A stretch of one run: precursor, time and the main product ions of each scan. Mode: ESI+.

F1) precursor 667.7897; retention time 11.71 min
157.1222 1
409.2644 2
438.7874 3
467.3125 2
533.3317 2
651.4321 4
651.7695 4
652.4339 1
665.5419 1
667.7894 100

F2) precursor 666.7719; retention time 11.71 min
380.2478 5
438.2913 5
438.7879 4
467.3060 4
481.3101 4
651.7681 8
652.1102 8
652.4436 4
664.5260 4
666.7709 100

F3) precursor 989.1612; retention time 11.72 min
707.4573 4
765.5012 3
986.6875 4
989.1624 100

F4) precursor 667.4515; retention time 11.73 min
117.0917 2
351.2249 2
389.2523 1
409.2667 2
438.2980 1
496.3273 1
563.3759 2
651.7664 2
652.4377 1
667.4532 100

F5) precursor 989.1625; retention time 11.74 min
603.5396 4
989.1591 100

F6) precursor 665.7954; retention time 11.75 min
136.0614 57
157.1058 60
438.2827 68
447.2921 100
621.4233 75
651.4307 65
651.7686 87
652.1226 57
663.4604 85
663.5110 84

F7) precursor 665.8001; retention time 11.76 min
157.1203 72
438.2920 87
447.2951 80
467.8093 78
563.3758 74
583.4056 74
651.4432 90
651.7554 100
652.0923 77
663.7488 63

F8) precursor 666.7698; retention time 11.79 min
467.3006 9
552.3403 8
651.7725 9
666.7722 100

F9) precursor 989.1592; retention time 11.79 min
988.6596 80
989.1617 100

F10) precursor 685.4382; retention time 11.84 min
685.4380 100

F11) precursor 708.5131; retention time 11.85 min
439.2113 8
495.2660 72
496.2726 28
551.3288 96
552.3303 31
607.3928 100
608.4004 31
663.4536 87
664.4583 41
665.4686 11

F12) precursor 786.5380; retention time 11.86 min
123.0919 21
124.0877 100
125.0823 56
127.0877 4
495.2666 10
551.3314 15
607.3887 16
608.3966 8
663.4548 19
664.4586 10

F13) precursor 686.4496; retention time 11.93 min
670.7823 6
671.1104 4
671.4481 4
683.4480 3
686.4520 100

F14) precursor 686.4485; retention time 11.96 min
409.2709 3
481.3055 3
670.7833 4
671.1141 4
683.4244 3
686.4520 100

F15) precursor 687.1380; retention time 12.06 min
389.2484 2
438.7887 2
467.3108 2
496.3348 2
621.4158 2
685.4396 9
687.1378 100

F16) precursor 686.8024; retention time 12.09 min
380.2401 2
409.2648 2
438.2883 2
447.2910 2
683.4397 2
684.4410 2
686.8018 100

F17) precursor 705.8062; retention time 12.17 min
690.1359 5
690.4702 8
705.8007 100

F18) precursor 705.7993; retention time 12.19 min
452.2856 5
690.1323 10
690.4664 8
690.7834 5
691.1320 6
705.8000 100

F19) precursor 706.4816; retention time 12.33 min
690.1389 3
706.4842 100

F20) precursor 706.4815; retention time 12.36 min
351.2285 2
706.4849 100

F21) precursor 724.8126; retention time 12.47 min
685.4453 14
686.4501 9
721.4739 9
722.4935 8
724.8110 100

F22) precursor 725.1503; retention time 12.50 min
685.4368 11
686.4388 6
709.8084 8
710.4906 5
725.1488 100

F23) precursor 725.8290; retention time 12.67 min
685.4407 6
686.4364 5
725.8317 100

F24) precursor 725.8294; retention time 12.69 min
685.4455 6
686.4494 5
725.8306 100

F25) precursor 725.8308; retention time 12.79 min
685.4415 3
725.8315 100

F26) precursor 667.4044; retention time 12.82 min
666.8017 5
667.1098 8
667.4010 100

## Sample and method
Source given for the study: food metagenome
Acquired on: maXis
Extract: ethanol-water (19:1)
Setting: solid material, frozen
Food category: food_source_plant
Material: Date
Method: C18 reverse phase UHPLC, ESI positive, Bruker maXis impact HD
Title: GFOP - Food - Beverage - Data set 1
Keywords: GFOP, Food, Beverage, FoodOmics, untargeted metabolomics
